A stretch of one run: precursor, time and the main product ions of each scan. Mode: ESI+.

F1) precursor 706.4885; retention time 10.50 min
strong (>30%): 706.488
medium (5-30%): 365.138 704.496 704.837
weak (<5%): 81.030 87.044 99.081 117.090 157.123 175.134 186.124 215.147 233.174 244.165 247.830 248.165 267.179 273.189 305.875 306.209 325.218 363.912 366.139 380.248 389.253 409.268 438.291 447.298 467.313 563.381 621.423 679.462 703.816 704.161

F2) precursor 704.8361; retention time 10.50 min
strong (>30%): 87.045 117.090 365.139 389.253 704.833
medium (5-30%): 81.031 99.081 175.134 215.148 244.163 305.872 383.263 409.264 438.289 447.296 467.312 496.326 496.841 505.338 525.356 554.370 554.871 563.378 621.424 679.460 698.830 699.493

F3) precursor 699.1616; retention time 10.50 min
strong (>30%): 81.031 87.044 99.082 117.091 157.124 175.131 186.124 233.173 267.178 371.241 380.246 389.257 438.290 447.297 467.307 505.336 525.355 559.526 560.525 621.417 679.463 696.135 696.475 696.807
medium (5-30%): 101.098 215.147 244.171 247.832 248.169 273.191 302.206 409.272 468.310 496.333 506.350 563.376

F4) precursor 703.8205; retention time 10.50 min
strong (>30%): 117.092 365.137 563.381 679.468
medium (5-30%): 87.043 157.124 175.133 186.126 215.144 233.178 244.170 247.832 273.185 305.874 325.222 331.220 363.914 364.247 389.255 409.771 438.288 447.299 467.310 496.327 505.340 621.416 703.824

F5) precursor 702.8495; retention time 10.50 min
strong (>30%): 87.044 99.080 117.091 175.133 233.177 244.165 267.178 286.860 305.877 313.197 325.222 365.135 380.250 389.253 409.270 438.293 438.790 447.294 467.313 505.334 563.383 621.423 679.464 699.160 699.487
medium (5-30%): 101.097 247.829 448.302 698.824

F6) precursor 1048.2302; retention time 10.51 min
strong (>30%): 1046.709 1048.234
medium (5-30%): 1044.731 1045.249 1045.758 1046.271
weak (<5%): 81.031 87.043 117.089 175.136 229.144 233.170 255.157 447.304 505.335 563.373 621.425 679.463 737.504 795.547 853.585 854.594 911.633 969.664 970.697 1024.228 1024.714 1044.231 1046.372

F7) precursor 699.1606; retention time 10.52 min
strong (>30%): 81.031 87.043 117.091 175.131 186.126 233.176 267.175 273.186 302.210 389.254 438.287 447.294 467.310 496.332 505.335 525.348 563.378 621.424 679.463 696.149
medium (5-30%): 99.080 157.121 215.149 247.831 248.163 306.205 325.224 331.215 371.243 380.246 380.754 409.262 467.814 554.369 603.404 696.802

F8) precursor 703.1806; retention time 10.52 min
strong (>30%): 87.045 99.081 115.075 117.091 175.132 186.125 244.166 267.177 286.864 325.219 365.138 380.251 389.253 409.268 438.286 447.298 467.315 487.325 496.335 505.339 525.350 554.375 563.379 583.395 621.423 679.461 680.474 699.487
medium (5-30%): 247.829 344.901 409.773

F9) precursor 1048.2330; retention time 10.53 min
strong (>30%): 1048.231
medium (5-30%): 1045.258 1045.761 1046.255 1046.707
weak (<5%): 81.030 87.043 115.076 117.092 389.251 429.278 447.295 506.342 563.383 621.420 622.420 679.455 680.458 737.503 738.490 795.556 796.554 853.586 854.594 911.630 912.629 969.667 1023.703 1024.208 1024.707 1027.725 1028.727 1044.235 1044.732 1045.441 1046.169

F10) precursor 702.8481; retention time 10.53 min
strong (>30%): 81.031 87.044 99.081 117.090 157.122 175.133 186.126 244.169 302.209 305.872 325.217 365.135 380.249 389.251 409.266 409.772 438.290 438.789 447.295 448.293 467.310 467.813 496.329 505.333 525.350 563.378 621.419 679.460
medium (5-30%): 267.177 496.837 699.156 699.481

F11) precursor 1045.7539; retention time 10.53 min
strong (>30%): 1044.229 1045.748
medium (5-30%): 87.042 99.083 157.107 203.135 215.145 233.176 447.279 505.330 563.378 621.424 679.455 680.457 706.151 737.497 795.551 796.556 853.568 854.595 911.621 912.622 960.622 969.663 1023.700 1024.206 1024.698 1027.717 1029.724 1036.769 1041.759 1042.775 1043.776

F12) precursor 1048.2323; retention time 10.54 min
strong (>30%): 1048.233
medium (5-30%): 1045.256 1045.751 1046.258 1046.706
weak (<5%): 99.081 117.096 157.123 175.135 313.195 389.249 447.298 448.289 505.331 563.378 620.428 621.416 622.417 679.462 680.463 737.503 738.503 795.546 796.549 853.583 854.606 911.625 913.646 969.671 970.671 1023.708 1024.216 1027.709 1044.229 1044.727 1045.173

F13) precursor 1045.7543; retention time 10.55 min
strong (>30%): 117.091 679.465 853.586 1045.759
medium (5-30%): 87.045 99.081 101.098 115.075 175.131 233.174 329.193 331.193 331.218 389.239 447.290 505.340 561.354 563.380 564.370 621.420 661.462 737.505 738.488 795.543 796.536 854.601 911.630 969.668 1023.701 1024.228 1025.213 1028.706 1039.916 1043.762 1044.245

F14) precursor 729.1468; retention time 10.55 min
strong (>30%): 685.438 686.441 706.153 706.484 706.820 727.473
medium (5-30%): 687.437 705.457 707.157 725.500 725.826 726.159 726.518
weak (<5%): 87.039 186.125 277.149 331.184 378.990 429.279 513.309 703.171 703.437 705.643 706.414 707.485 720.095 725.066 726.454 726.620 727.413

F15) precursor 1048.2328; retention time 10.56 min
strong (>30%): 1048.230
medium (5-30%): 1045.248 1045.748 1046.254 1046.710
weak (<5%): 87.045 99.079 117.091 157.124 175.130 233.173 313.198 389.258 505.342 506.342 563.373 563.413 564.381 621.416 679.461 737.499 738.499 795.548 796.544 853.577 854.580 911.626 912.637 969.660 970.665 1024.682 1027.713 1043.783 1044.226 1044.726 1045.655

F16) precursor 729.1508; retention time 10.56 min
strong (>30%): 685.439 706.149 706.484 706.819 727.468
medium (5-30%): 87.043 337.108 686.436 707.154 707.489 707.822 725.160 725.503 726.171 726.521
weak (<5%): 601.390 685.348 705.815 707.099 725.451 725.556 725.815 726.601

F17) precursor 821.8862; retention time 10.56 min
strong (>30%): 802.885 820.238 821.886
medium (5-30%): 313.197 373.903 409.786 417.250 445.911 459.755 597.398 611.413 706.151 706.473 706.834 707.139 770.116 771.540 785.538 803.224 803.563 803.880 807.945 817.564 817.919 818.224 818.577 819.575 819.657 819.896
weak (<5%): 735.437

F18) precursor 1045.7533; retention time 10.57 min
strong (>30%): 1045.755
medium (5-30%): 87.044 117.090 175.132 447.289 505.338 563.383 564.395 621.412 622.423 679.457 737.504 738.514 795.547 796.545 853.589 854.586 911.631 912.640 969.662 970.676 1027.698 1028.707 1037.233 1042.779 1043.280 1043.726 1043.803 1044.234
weak (<5%): 389.251 1024.198

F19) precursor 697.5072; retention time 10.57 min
strong (>30%): 81.033 99.080 117.089 175.132 233.172 247.828 267.176 273.195 380.246 389.248 409.269 438.288 447.295 467.311 467.812 496.331 496.835 505.333 525.350 563.378 621.419 679.467
medium (5-30%): 157.105 186.125 228.817 244.162 302.708 305.872 306.209 331.210 364.248 371.240 438.790 603.415 612.405 695.969

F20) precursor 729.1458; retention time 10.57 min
strong (>30%): 685.436 706.149 706.484 706.820 707.154 727.472
medium (5-30%): 686.436 687.453 698.453 707.482 707.818 725.158 725.494 725.828 726.167 726.496
weak (<5%): 337.097 345.722 365.130 405.391 503.310 643.457 685.337 705.851 706.673 708.810 725.336 727.573 727.616

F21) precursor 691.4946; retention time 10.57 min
strong (>30%): 99.082 108.085 115.075 117.093 157.106 175.132 215.153 233.171 253.861 291.213 317.897 337.106 371.238 389.251 447.283 488.784 563.359 621.424 687.818 688.136 688.446 688.539 689.444
medium (5-30%): 158.124 166.131 186.107 226.951 251.189 311.290 336.739 380.755 455.806 585.380 639.042 679.447 687.577

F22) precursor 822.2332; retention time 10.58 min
strong (>30%): 803.216 820.566 822.222
medium (5-30%): 87.044 255.158 359.197 365.143 423.263 496.324 706.476 706.815 707.152 707.446 707.477 757.013 802.899 803.550 803.889 804.201 818.243 818.604 819.607 819.886 820.233 820.655

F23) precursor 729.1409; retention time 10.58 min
strong (>30%): 685.434 706.153 706.483 706.819
medium (5-30%): 101.071 337.104 686.436 707.156 707.491 725.164 725.495 725.827 726.167 726.497 727.474
weak (<5%): 87.045 365.132 706.261 706.884 707.019 707.815 725.779 727.042

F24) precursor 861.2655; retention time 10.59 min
strong (>30%): 859.611 861.265
medium (5-30%): 175.128 305.868 505.330 525.353 554.376 802.884 803.219 803.563 803.892 859.267
weak (<5%): 81.030 325.214 380.246 383.256 409.268 438.285 467.316 525.850 612.954 706.152 737.479 769.779 795.551 804.222 835.584 841.583 853.579 857.623 858.615 859.083

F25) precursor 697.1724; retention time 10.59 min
strong (>30%): 81.031 87.042 99.079 117.090 157.106 175.133 186.124 233.175 247.827 248.165 267.179 273.186 286.859 305.872 325.221 331.213 351.223 380.249 389.253 409.269 409.765 438.284 438.794 447.294 467.311 467.808 487.327 496.332 505.334 525.361 554.362 563.373 583.389 621.421 679.459 695.468

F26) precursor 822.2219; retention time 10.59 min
strong (>30%): 802.890 803.216 819.893 820.236 820.568 822.229
medium (5-30%): 87.044 117.091 157.123 203.113 277.174 337.101 409.268 423.300 494.329 685.446 697.596 706.156 706.484 706.817 707.147 721.090 786.551 792.545 803.548 803.875 804.226 818.241 818.583 819.224 819.638

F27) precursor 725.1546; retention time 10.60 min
strong (>30%): 685.444 706.152 706.489 706.821 707.153 725.156
medium (5-30%): 81.030 87.043 115.075 117.092 200.120 229.144 233.180 305.202 325.216 337.102 679.458 686.440 687.437 721.497 721.844 722.512 723.161 723.475 723.528
weak (<5%): 302.208 496.315 688.454 700.989 705.805 706.562 721.994 723.627

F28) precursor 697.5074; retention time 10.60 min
strong (>30%): 81.030 87.042 99.080 101.095 117.091 175.132 186.124 233.171 247.833 248.165 267.175 305.873 313.195 325.215 380.249 389.253 390.251 409.270 409.769 438.289 447.292 467.307 496.327 505.333 525.342 525.858 559.517 563.380 621.412 622.425
medium (5-30%): 166.126 302.206 306.205 380.743 583.889 695.977

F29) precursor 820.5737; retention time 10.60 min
strong (>30%): 87.041 99.080 802.895 803.224 816.888 817.611 818.586 818.916
medium (5-30%): 81.032 229.143 365.132 475.294 559.356 706.148 706.486 706.545 707.823 731.244 750.676 768.541 801.539 803.447 803.904 816.567 817.576 818.233

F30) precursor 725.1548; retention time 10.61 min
strong (>30%): 685.434 706.152 706.485 706.824 725.153
medium (5-30%): 81.031 87.044 200.122 285.856 505.335 686.439 705.459 707.152 721.497 722.487 723.161 723.494 723.600
weak (<5%): 186.125 233.175 273.192 293.202 371.741 387.241 495.259 561.350 682.320 705.491 706.397 717.505 721.623 722.164

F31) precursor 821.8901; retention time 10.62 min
strong (>30%): 821.888
medium (5-30%): 87.045 258.163 706.476 706.814 802.889 803.230 803.541 803.886 818.210 818.583 819.562 819.608 819.899 820.225
weak (<5%): 99.084 175.143 200.131 315.202 316.207 476.283 488.003 563.365 705.683 706.150 721.098 781.706 802.173 804.242 817.898 819.254 819.679

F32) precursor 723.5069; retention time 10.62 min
strong (>30%): 685.434 706.151 706.481 723.498
medium (5-30%): 81.032 87.045 266.840 338.108 341.184 466.304 551.299 597.406 664.463 679.465 686.444 687.442 705.445 706.822 707.463 719.648 720.479 720.556 720.599 721.167 721.476 721.527 721.592 721.869

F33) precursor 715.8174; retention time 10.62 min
strong (>30%): 337.106 715.808
medium (5-30%): 117.095 131.039 177.112 200.124 219.124 234.179 284.179 304.147 371.847 379.750 408.266 439.276 466.821 467.818 553.354 583.891 640.431 647.546 658.448 671.482 679.467 711.808 712.151 712.484 712.924 713.434 713.563 714.166

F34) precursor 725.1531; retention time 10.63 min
strong (>30%): 685.436 706.151 706.482 706.821 723.499 725.152
medium (5-30%): 87.042 101.097 117.091 200.119 229.142 686.440 706.084 707.155 721.509 722.509 723.164
weak (<5%): 175.132 365.128 561.359 703.443 722.201

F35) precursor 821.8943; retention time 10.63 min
strong (>30%): 821.885
medium (5-30%): 87.043 101.099 181.120 203.128 341.196 575.393 620.105 706.146 707.169 754.786 772.535 802.894 803.222 803.556 805.948 807.315 818.242 818.579 819.263 819.538 819.578 819.887 819.935 820.232
weak (<5%): 229.139 505.339 568.386 598.070 818.672

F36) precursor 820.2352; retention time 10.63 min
strong (>30%): 87.043 706.145 706.481 802.877 816.072 816.559 820.238
medium (5-30%): 99.079 101.077 157.124 200.116 203.133 337.108 373.931 389.250 699.964 706.822 803.219 803.886 803.929 816.458 817.585 818.055 818.226 818.610

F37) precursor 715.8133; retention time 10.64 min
strong (>30%): 715.816
medium (5-30%): 81.034 87.044 117.093 185.117 249.145 313.194 337.100 365.132 397.243 429.277 588.385 591.366 649.375 680.717 707.260 711.800 712.148 712.467 712.607 712.813 713.168 713.454 713.598 713.837 714.162

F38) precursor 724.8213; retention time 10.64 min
strong (>30%): 685.433 706.153 706.485 706.818 724.817
medium (5-30%): 81.033 87.044 175.131 203.129 287.189 445.276 686.437 707.151 721.504 721.842 722.509 723.163
weak (<5%): 101.073 145.091 200.125 233.176 258.164 389.656 417.252 723.033

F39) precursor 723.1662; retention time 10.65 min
strong (>30%): 685.433 686.447 706.150 706.497 723.163
medium (5-30%): 87.043 99.078 115.074 117.089 213.113 261.126 365.133 468.333 653.042 677.441 679.460 681.885 685.225 706.824 719.482 719.520 720.154 720.503 720.613 721.510 721.560 721.628

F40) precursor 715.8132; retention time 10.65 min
strong (>30%): 712.465 715.818
medium (5-30%): 87.043 187.057 200.122 215.145 273.191 276.853 327.089 337.112 408.259 435.842 496.793 533.330 621.425 647.558 701.153 711.273 711.568 712.154 712.985 713.496 713.590 713.831 713.974 714.156

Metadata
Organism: Homo sapiens
Acquired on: maXis
Material: feces
Dataset: Danone fermentation study
Repository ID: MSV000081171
